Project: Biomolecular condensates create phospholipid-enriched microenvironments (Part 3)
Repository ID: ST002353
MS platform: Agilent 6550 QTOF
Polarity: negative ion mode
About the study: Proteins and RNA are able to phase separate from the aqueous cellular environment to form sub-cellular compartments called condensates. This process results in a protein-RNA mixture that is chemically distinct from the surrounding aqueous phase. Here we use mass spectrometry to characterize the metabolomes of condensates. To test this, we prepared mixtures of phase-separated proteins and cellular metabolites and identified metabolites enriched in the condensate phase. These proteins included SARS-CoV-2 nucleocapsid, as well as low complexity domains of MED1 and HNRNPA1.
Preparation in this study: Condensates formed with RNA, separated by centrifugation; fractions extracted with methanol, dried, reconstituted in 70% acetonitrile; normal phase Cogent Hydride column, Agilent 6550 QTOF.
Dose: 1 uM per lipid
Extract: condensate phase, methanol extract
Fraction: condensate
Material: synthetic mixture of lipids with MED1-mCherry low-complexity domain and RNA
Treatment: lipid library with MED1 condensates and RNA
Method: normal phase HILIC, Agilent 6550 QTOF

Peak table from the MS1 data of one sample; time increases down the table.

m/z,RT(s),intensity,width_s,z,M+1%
247.940,1059,7.7e3,35,-,-
120.976,1059,7.6e3,38,-,-
249.972,1059,6.8e3,22,-,-
326.997,1059,5.8e3,6,-,-
625.970,1060,5.2e3,19,-,-
267.122,1061,4.2e3,15,-,-
346.036,1062,4.9e3,15,-,-
132.924,1065,7.1e3,43,-,-
250.148,1066,6.2e3,25,-,-
395.243,1067,5.5e3,25,-,-
241.108,1068,1.6e4,8,-,-
137.027,1068,7.3e3,53,-,-
345.010,1070,1.9e4,53,-,-
168.989,1071,1.3e4,29,-,-
156.947,1073,6.4e3,7,-,-
195.139,1074,8.9e3,97,-,-
513.067,1074,5.9e3,14,-,-
179.071,1074,5.6e3,9,-,-
167.071,1075,6.5e3,46,-,-
251.129,1077,3.4e4,208,-,-
390.036,1077,1.7e4,95,-,-
83.011,1077,9.8e3,87,-,-
213.186,1077,7.4e3,38,-,-
236.141,1077,1.8e4,118,-,-
129.092,1077,6.1e3,10,-,-
253.144,1078,2.2e4,122,-,-
306.026,1079,2.8e4,61,-,-
263.012,1079,1.7e4,66,-,-
422.994,1079,1.1e4,67,-,-
418.967,1080,8.1e3,86,-,-
227.040,1080,6.3e3,12,-,-
194.090,1080,6.3e3,43,-,-
140.211,1080,5.7e3,6,-,-
439.032,1082,4.0e4,78,-,-
469.028,1082,3.7e4,49,-,-
225.024,1082,8.2e3,65,-,-
44.997,1082,2.0e4,98,-,-
181.009,1083,2.2e4,75,-,-
521.035,1083,2.2e4,63,-,-
427.016,1083,6.9e3,32,-,-
247.940,1083,6.0e3,8,-,-
156.946,1083,5.9e3,16,-,-
258.989,1084,1.1e4,97,-,-
655.420,1084,1.0e4,92,-,-
213.038,1085,1.7e4,102,-,-
551.031,1085,1.5e4,43,-,-
307.027,1085,7.6e3,45,-,-
395.244,1085,7.1e3,15,-,-
375.178,1085,6.5e3,42,-,-
265.109,1086,1.3e4,97,-,-
603.037,1086,8.6e3,58,-,-
388.030,1087,1.5e4,56,-,-
522.951,1088,7.8e3,54,-,-
359.033,1088,6.5e3,19,-,-
340.992,1089,1.7e4,79,-,-
358.031,1089,1.0e4,102,-,-
113.993,1089,9.5e3,95,-,-
277.028,1089,9.2e3,69,-,-
315.065,1089,8.3e3,10,-,-
311.176,1089,7.0e3,20,-,-
113.022,1090,3.9e4,101,-,-
440.948,1091,1.1e4,73,-,-
440.034,1091,7.4e3,86,-,-
504.997,1092,8.6e3,58,-,-
219.103,1093,8.8e3,99,-,-
268.978,1093,8.7e3,87,-,-
431.065,1095,1.2e4,87,-,-
375.178,1095,6.4e3,45,-,-
132.923,1095,6.2e3,10,-,-
391.173,1097,1.7e4,104,-,-
183.064,1097,1.0e4,98,-,-
283.154,1097,8.0e3,99,-,-
227.040,1097,6.5e3,48,-,-
336.964,1098,1.6e4,92,-,-
195.025,1098,1.5e4,77,-,-
190.999,1098,9.7e3,100,-,-
737.047,1098,5.7e3,13,-,-
176.984,1099,4.2e4,116,-,-
127.001,1100,2.6e4,94,-,-
249.149,1100,1.1e4,86,-,-
513.067,1100,6.5e3,21,-,-
278.184,1100,5.8e3,4,-,-
254.961,1101,3.6e4,131,-,-
213.186,1102,8.6e3,60,-,-
418.912,1103,8.0e3,91,-,-
349.063,1104,3.0e4,141,-,-
358.946,1104,1.9e4,85,-,-
120.960,1105,7.4e3,51,-,-
305.133,1107,2.0e4,45,-,-
143.108,1107,8.5e3,99,-,-
1035.993,1109,5.9e3,16,-,-
171.019,1110,5.8e3,10,-,-
61.018,1111,1.9e4,115,-,-
336.050,1113,1.8e4,111,-,-
183.033,1113,7.8e3,60,-,-
252.133,1113,7.2e3,97,-,-
110.994,1115,1.7e4,109,-,-
199.170,1116,1.4e4,108,-,-
227.129,1118,1.1e4,106,-,-
167.071,1118,6.8e3,25,-,-
199.010,1119,5.2e3,6,-,-
215.005,1120,8.0e3,99,-,-
351.221,1120,6.5e3,33,-,-
308.997,1120,6.0e3,24,-,-
265.144,1121,1.4e4,113,-,-
267.086,1121,1.2e4,104,-,-
391.908,1121,6.9e3,12,-,-
327.947,1121,6.3e3,14,-,-
396.930,1122,1.3e4,105,-,-
405.186,1122,7.5e3,69,-,-
183.003,1122,5.1e3,15,-,-
350.064,1122,4.9e3,6,-,-
364.891,1122,4.8e3,14,-,-
131.035,1123,3.4e4,148,-,-
251.093,1123,2.6e4,61,1,20
244.984,1123,1.7e4,118,-,-
368.962,1123,8.8e3,18,-,-
131.071,1123,5.4e3,15,-,-
365.236,1123,4.6e3,7,-,-
314.928,1125,2.6e4,131,-,-
313.931,1125,2.4e4,21,-,-
162.983,1125,1.4e4,108,-,-
370.868,1126,1.7e4,40,1,30
354.945,1126,1.3e4,23,-,-
225.143,1126,1.3e4,106,-,-
269.248,1126,1.1e4,107,-,-
980.016,1126,1.1e4,105,-,-
415.109,1126,8.0e3,22,-,-
249.972,1126,6.2e3,24,-,-
42.002,1126,5.2e3,16,-,-
261.010,1126,4.9e3,16,-,-
276.169,1126,4.7e3,13,-,-
225.022,1126,4.4e3,12,-,-
235.953,1127,2.5e4,23,-,-
68.996,1127,2.2e4,123,-,-
269.139,1127,2.0e4,121,-,-
115.921,1127,1.9e4,119,-,-
129.056,1127,1.7e4,62,-,-
195.066,1127,1.0e4,99,-,-
182.986,1127,6.4e3,5,-,-
134.992,1127,6.3e3,20,-,-
373.062,1127,6.2e3,20,-,-
255.963,1127,5.9e3,24,-,-
1034.991,1128,2.6e4,149,-,-
73.029,1128,1.7e4,28,-,-
119.035,1128,1.6e4,113,-,-
72.993,1128,7.7e3,19,-,-
575.128,1128,4.9e3,10,-,-
378.944,1128,4.6e3,14,-,-
227.202,1129,1.5e4,114,-,-
130.995,1129,8.3e3,29,-,-
129.019,1129,7.9e3,24,-,-
132.924,1129,6.8e3,35,-,-
142.995,1129,6.8e3,11,-,-
360.045,1129,6.4e3,13,-,-
123.012,1130,4.5e4,167,-,-
276.969,1130,3.4e4,21,1,16
157.001,1130,1.9e4,123,-,-
561.112,1130,1.4e4,20,1,36
199.098,1130,1.2e4,106,-,-
197.155,1130,9.9e3,101,-,-
100.934,1130,7.5e3,45,-,-
545.117,1130,7.1e3,17,-,-
315.930,1130,7.0e3,27,-,-
294.980,1130,6.9e3,38,-,-
374.894,1130,6.2e3,23,-,-
115.004,1130,5.0e3,8,-,-
194.939,1130,4.7e3,16,-,-
467.140,1131,3.8e4,22,1,29
246.994,1131,2.4e4,115,-,-
286.912,1131,2.1e4,20,-,-
194.989,1131,1.3e4,105,-,-
481.156,1131,1.2e4,24,-,-
288.909,1131,1.1e4,22,-,-
118.993,1131,9.5e3,101,-,-
156.946,1131,8.3e3,38,-,-
437.023,1131,6.9e3,19,-,-
340.926,1131,6.8e3,29,-,-
209.155,1131,5.6e3,15,-,-
543.101,1131,4.8e3,11,-,-
209.000,1131,4.5e3,8,-,-
359.046,1132,2.5e4,26,-,-
116.928,1132,2.3e4,29,-,-
234.922,1132,1.9e4,49,-,-
144.993,1132,1.6e4,99,-,-
168.989,1132,1.5e4,36,-,-
130.945,1132,1.3e4,106,-,-
118.023,1132,1.3e4,24,-,-
328.084,1132,9.1e3,102,-,-
278.184,1132,8.1e3,35,-,-
224.948,1132,6.5e3,12,-,-
234.979,1132,6.0e3,17,-,-
254.909,1132,5.6e3,15,-,-
175.955,1132,5.2e3,7,-,-
281.138,1132,4.6e3,9,-,-
278.957,1132,4.5e3,9,-,-
281.103,1133,1.9e4,115,-,-
167.020,1133,1.2e4,107,-,-
155.948,1133,1.1e4,102,-,-
265.180,1133,7.9e3,100,-,-
